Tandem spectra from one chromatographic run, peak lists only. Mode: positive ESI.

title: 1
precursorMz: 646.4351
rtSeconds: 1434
mz: [646.4323, 646.9341]
intensity: [999, 749]

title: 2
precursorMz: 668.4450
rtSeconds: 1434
mz: [227.1991, 307.2618, 309.2780, 634.4304, 668.4447]
intensity: [12, 11, 11, 7, 999]

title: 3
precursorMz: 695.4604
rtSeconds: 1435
mz: [227.2000, 309.2784, 615.3895, 615.8908, 616.3912, 623.3849, 623.8864, 624.3885, 695.4609]
intensity: [20, 18, 44, 31, 14, 43, 25, 17, 999]

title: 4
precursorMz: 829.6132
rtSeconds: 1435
mz: [829.6128]
intensity: [999]

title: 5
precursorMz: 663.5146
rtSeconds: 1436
mz: [307.2626, 661.4490, 663.5142]
intensity: [29, 17, 999]

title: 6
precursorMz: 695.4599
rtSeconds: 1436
mz: [227.1993, 228.2032, 309.2770, 601.3885, 615.3865, 615.8894, 623.3867, 623.8857, 695.4601]
intensity: [33, 7, 19, 8, 22, 15, 12, 13, 999]

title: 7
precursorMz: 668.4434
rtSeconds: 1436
mz: [227.2002, 307.2630, 634.9338, 666.5238, 668.4447]
intensity: [8, 17, 8, 13, 999]

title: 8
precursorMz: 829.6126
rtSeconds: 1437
mz: [829.6131]
intensity: [999]

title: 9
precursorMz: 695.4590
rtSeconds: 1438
mz: [227.1997, 309.2786, 615.3875, 623.3868, 623.8870, 695.4604]
intensity: [29, 27, 7, 7, 8, 999]

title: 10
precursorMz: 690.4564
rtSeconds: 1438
mz: [227.2001, 228.2035, 307.2621, 309.2776, 656.4441, 656.9456, 687.9611, 690.4572]
intensity: [68, 10, 15, 43, 21, 25, 16, 999]

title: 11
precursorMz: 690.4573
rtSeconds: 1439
mz: [227.2003, 307.2620, 309.2788, 656.4454, 656.9460, 687.9604, 690.4573]
intensity: [45, 26, 29, 21, 11, 10, 999]

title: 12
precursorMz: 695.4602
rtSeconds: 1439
mz: [227.2004, 309.2789, 615.3893, 615.8874, 623.3821, 623.8841, 695.4604]
intensity: [25, 15, 9, 9, 16, 9, 999]

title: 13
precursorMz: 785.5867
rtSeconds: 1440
mz: [785.5873]
intensity: [999]

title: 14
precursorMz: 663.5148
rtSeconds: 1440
mz: [663.4631, 663.5148]
intensity: [65, 999]

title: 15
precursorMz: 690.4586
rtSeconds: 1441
mz: [227.2001, 307.2628, 308.2654, 309.2780, 615.3864, 656.4438, 656.9493, 690.4583]
intensity: [28, 27, 7, 22, 8, 10, 10, 999]

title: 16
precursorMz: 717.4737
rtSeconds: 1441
mz: [227.2002, 309.2780, 637.3995, 637.8997, 638.4037, 645.3975, 645.8990, 646.4028, 715.5466, 715.5998, 717.4727]
intensity: [34, 26, 74, 56, 29, 57, 49, 22, 26, 33, 999]

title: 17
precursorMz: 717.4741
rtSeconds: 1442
mz: [227.1994, 309.2773, 637.4003, 637.9053, 645.3990, 645.8988, 715.5475, 715.5963, 717.4739]
intensity: [26, 14, 36, 20, 33, 21, 22, 12, 999]

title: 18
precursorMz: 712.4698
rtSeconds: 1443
mz: [101.0704, 227.1998, 265.9612, 307.2633, 309.2774, 678.4565, 678.9583, 709.9727, 710.4744, 712.4705]
intensity: [30, 97, 41, 27, 60, 45, 45, 47, 24, 999]

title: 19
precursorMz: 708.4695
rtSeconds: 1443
mz: [307.2627, 327.0763, 383.1394, 607.3864, 663.4517, 705.9722, 708.4679]
intensity: [64, 38, 40, 35, 68, 72, 999]

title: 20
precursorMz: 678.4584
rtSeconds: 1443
mz: [602.3815, 602.8776, 610.3771, 610.8799, 646.4305, 676.4406, 676.9418, 678.4579]
intensity: [177, 53, 173, 83, 42, 40, 43, 999]

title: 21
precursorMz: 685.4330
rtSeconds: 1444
mz: [683.4313, 685.4337]
intensity: [8, 999]

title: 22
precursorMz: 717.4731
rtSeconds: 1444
mz: [227.1997, 309.2785, 310.2818, 637.4012, 645.3983, 715.5461, 717.4738]
intensity: [27, 18, 8, 12, 13, 13, 999]

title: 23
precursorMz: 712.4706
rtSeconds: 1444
mz: [227.2002, 307.2629, 309.2787, 678.4572, 678.9587, 709.9722, 712.4716]
intensity: [55, 19, 41, 25, 19, 22, 999]

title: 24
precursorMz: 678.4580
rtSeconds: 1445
mz: [327.0762, 383.1393, 602.3812, 602.8779, 607.3906, 610.3792, 610.8765, 663.4487, 664.4530, 676.4407, 676.9446, 678.4566]
intensity: [75, 42, 57, 34, 42, 35, 50, 88, 38, 34, 38, 999]

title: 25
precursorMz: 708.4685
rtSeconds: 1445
mz: [307.2623, 327.0767, 383.1397, 384.1439, 439.2027, 495.2643, 551.3299, 607.3876, 608.3939, 663.4506, 664.4559, 665.4588, 705.9699, 708.4668]
intensity: [139, 370, 247, 64, 121, 65, 63, 243, 121, 434, 235, 78, 84, 999]

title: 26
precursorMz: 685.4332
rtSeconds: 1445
mz: [685.4341]
intensity: [999]

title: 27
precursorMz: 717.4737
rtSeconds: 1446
mz: [227.2003, 309.2787, 645.3974, 645.9013, 717.4747]
intensity: [29, 18, 17, 14, 999]

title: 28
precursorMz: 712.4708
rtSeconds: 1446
mz: [227.2006, 307.2639, 309.2782, 678.4583, 678.9618, 712.4717]
intensity: [30, 18, 26, 15, 17, 999]

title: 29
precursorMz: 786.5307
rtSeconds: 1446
mz: [122.0964, 123.0986, 124.0868, 125.0900, 251.0463, 327.0775, 328.0808, 383.1398, 551.3268, 552.3284, 607.3885, 608.3929, 663.4520, 664.4542]
intensity: [361, 39, 999, 69, 36, 224, 43, 58, 79, 27, 159, 58, 131, 63]

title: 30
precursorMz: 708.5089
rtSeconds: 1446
mz: [251.0460, 307.2635, 327.0771, 328.0815, 383.1396, 495.2646, 551.3283, 607.3885, 608.3926, 663.4515, 664.4536]
intensity: [251, 310, 999, 201, 207, 152, 329, 645, 244, 744, 437]

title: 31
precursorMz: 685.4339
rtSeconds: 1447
mz: [685.4343]
intensity: [999]

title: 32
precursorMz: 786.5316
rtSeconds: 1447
mz: [122.0963, 124.0868, 125.0899, 251.0462, 327.0777, 328.0798, 383.1399, 495.2646, 551.3272, 552.3300, 607.3892, 608.3937, 663.4514, 664.4537]
intensity: [295, 999, 64, 35, 215, 41, 58, 37, 83, 28, 168, 70, 152, 71]

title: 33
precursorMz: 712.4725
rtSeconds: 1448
mz: [665.4543, 712.4707]
intensity: [31, 999]

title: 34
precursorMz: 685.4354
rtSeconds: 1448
mz: [685.4341]
intensity: [999]

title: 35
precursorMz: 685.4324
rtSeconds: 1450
mz: [685.4335]
intensity: [999]

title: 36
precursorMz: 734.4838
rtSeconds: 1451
mz: [74.0963, 700.4728, 700.9760, 731.9894, 734.4844]
intensity: [70, 57, 50, 36, 999]

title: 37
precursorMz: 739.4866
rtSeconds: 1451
mz: [74.0959, 227.2002, 739.4883]
intensity: [33, 28, 999]

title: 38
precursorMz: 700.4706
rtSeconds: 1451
mz: [90.9764, 226.9513, 624.3934, 632.3942, 698.4485, 698.9554, 700.4715]
intensity: [44, 82, 41, 49, 64, 42, 999]

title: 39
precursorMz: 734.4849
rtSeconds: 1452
mz: [74.0958, 227.2010, 309.2781, 700.4727, 700.9711, 731.9862, 734.4838]
intensity: [28, 32, 24, 23, 19, 19, 999]

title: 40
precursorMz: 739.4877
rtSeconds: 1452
mz: [227.2001, 309.2800, 659.4124, 667.4114, 739.4876]
intensity: [26, 15, 12, 16, 999]

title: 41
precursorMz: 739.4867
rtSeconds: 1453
mz: [226.9524, 227.2007, 265.9617, 309.2797, 659.4148, 659.9152, 667.4106, 667.9170, 739.4873]
intensity: [11, 25, 13, 17, 16, 12, 29, 11, 999]

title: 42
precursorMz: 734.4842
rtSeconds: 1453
mz: [227.1998, 307.2635, 309.2790, 659.4154, 734.4847]
intensity: [38, 24, 35, 13, 999]

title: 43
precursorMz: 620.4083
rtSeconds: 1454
mz: [619.4365, 619.9006, 620.4091]
intensity: [107, 33, 999]

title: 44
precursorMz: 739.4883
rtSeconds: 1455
mz: [226.9517, 227.2011, 228.2042, 265.9620, 309.2785, 659.4150, 659.9148, 667.4130, 667.9118, 668.4160, 739.4883]
intensity: [10, 35, 10, 17, 30, 23, 19, 28, 21, 13, 999]

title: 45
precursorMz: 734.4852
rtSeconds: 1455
mz: [227.2000, 307.2620, 309.2802, 659.4109, 667.4128, 734.4841]
intensity: [73, 19, 28, 23, 18, 999]

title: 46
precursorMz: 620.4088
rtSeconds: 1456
mz: [619.4003, 619.4390, 620.4100]
intensity: [33, 59, 999]

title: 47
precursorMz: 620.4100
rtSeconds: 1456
mz: [619.4016, 619.4394, 619.9012, 620.4100]
intensity: [48, 79, 40, 999]

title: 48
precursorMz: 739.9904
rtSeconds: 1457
mz: [659.4144, 659.9161, 667.4128, 667.9141, 739.9890]
intensity: [42, 49, 60, 40, 999]

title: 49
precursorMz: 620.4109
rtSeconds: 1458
mz: [619.4009, 619.4375, 619.9034, 620.4098]
intensity: [73, 58, 75, 999]

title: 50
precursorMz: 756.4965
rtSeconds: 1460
mz: [307.2628, 756.4968]
intensity: [33, 999]

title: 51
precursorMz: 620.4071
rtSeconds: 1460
mz: [619.4007, 619.4387, 619.9042, 620.4081]
intensity: [89, 78, 89, 999]

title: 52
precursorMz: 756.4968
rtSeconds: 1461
mz: [307.2630, 754.0026, 756.4963]
intensity: [31, 18, 999]

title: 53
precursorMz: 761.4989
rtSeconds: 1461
mz: [227.1987, 681.4272, 681.9294, 689.4265, 689.9266, 761.5001]
intensity: [35, 55, 34, 60, 35, 999]

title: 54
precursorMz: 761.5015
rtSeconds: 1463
mz: [227.2003, 309.2783, 681.4283, 681.9308, 689.4229, 761.4999]
intensity: [36, 40, 39, 37, 40, 999]

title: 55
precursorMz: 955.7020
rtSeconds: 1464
mz: [955.7026]
intensity: [999]

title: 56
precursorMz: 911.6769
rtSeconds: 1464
mz: [911.6771]
intensity: [999]

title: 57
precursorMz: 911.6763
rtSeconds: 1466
mz: [911.6763]
intensity: [999]

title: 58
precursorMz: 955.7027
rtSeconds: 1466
mz: [955.7032]
intensity: [999]

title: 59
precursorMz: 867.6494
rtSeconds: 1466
mz: [867.6502]
intensity: [999]

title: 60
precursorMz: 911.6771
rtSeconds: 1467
mz: [911.6758]
intensity: [999]

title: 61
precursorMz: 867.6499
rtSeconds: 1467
mz: [867.6505]
intensity: [999]

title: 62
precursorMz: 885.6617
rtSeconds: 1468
mz: [883.6263, 885.6606]
intensity: [51, 999]

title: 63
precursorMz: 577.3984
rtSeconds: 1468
mz: [265.9630, 575.4116, 577.3981]
intensity: [54, 154, 999]

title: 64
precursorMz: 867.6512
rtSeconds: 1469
mz: [867.6497]
intensity: [999]

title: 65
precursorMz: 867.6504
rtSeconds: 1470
mz: [867.6503]
intensity: [999]

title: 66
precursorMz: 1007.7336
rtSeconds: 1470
mz: [1007.7318]
intensity: [999]

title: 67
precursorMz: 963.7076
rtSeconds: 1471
mz: [963.7076]
intensity: [999]

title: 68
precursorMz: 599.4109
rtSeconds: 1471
mz: [599.4119, 599.4639]
intensity: [999, 48]

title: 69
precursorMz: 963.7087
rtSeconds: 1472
mz: [963.7079]
intensity: [999]

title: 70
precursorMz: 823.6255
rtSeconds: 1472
mz: [265.9621, 823.6260]
intensity: [36, 999]

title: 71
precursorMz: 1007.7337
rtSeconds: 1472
mz: [1007.7350]
intensity: [999]

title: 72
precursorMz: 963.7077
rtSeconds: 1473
mz: [963.7079]
intensity: [999]

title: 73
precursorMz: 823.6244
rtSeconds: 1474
mz: [823.6249]
intensity: [999]

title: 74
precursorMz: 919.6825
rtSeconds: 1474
mz: [919.6828]
intensity: [999]

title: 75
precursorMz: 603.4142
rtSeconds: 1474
mz: [265.9621, 603.4138]
intensity: [38, 999]

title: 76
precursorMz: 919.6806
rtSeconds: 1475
mz: [919.6818]
intensity: [999]

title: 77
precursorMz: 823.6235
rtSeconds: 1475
mz: [823.6242]
intensity: [999]

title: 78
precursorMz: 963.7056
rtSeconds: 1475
mz: [963.7082]
intensity: [999]

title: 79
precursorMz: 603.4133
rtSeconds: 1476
mz: [603.4133]
intensity: [999]

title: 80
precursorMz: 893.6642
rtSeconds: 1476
mz: [893.6678]
intensity: [999]

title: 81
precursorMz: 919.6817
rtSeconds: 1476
mz: [919.6812]
intensity: [999]

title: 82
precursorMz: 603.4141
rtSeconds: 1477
mz: [265.9612, 603.4132]
intensity: [21, 999]

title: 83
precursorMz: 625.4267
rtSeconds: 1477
mz: [622.9271, 623.4294, 625.4263]
intensity: [21, 11, 999]

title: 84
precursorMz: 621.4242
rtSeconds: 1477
mz: [619.4366, 621.4240]
intensity: [35, 999]

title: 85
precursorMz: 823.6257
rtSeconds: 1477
mz: [265.9614, 621.4243, 823.6243]
intensity: [80, 41, 999]

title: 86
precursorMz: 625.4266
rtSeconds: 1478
mz: [622.9280, 625.4261]
intensity: [14, 999]

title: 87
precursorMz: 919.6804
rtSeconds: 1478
mz: [918.6642, 919.6816]
intensity: [6, 999]

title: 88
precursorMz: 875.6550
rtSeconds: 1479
mz: [875.6552]
intensity: [999]

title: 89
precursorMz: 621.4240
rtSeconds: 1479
mz: [619.4350, 621.4240]
intensity: [40, 999]

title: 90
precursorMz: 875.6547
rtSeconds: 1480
mz: [875.6550]
intensity: [999]

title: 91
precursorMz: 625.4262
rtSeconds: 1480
mz: [625.4262]
intensity: [999]

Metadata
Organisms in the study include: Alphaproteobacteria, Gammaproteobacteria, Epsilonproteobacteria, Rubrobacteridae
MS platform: maXis
Study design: Sixty difficult-to-grow marine and terrestrial bacterial strains from four phyla were cultivated and their intracellular metabolomes profiled by LC-MS/MS. The aim was to compare metabolic potential across strains and phyla and pre-select promising producers of novel natural products. The design has one extract per strain and no treatment groups.
Sample: extract: acetone extract of biomass; method: C18 reversed phase, positive ESI, maXis QToF; material: bacterial cells
Title: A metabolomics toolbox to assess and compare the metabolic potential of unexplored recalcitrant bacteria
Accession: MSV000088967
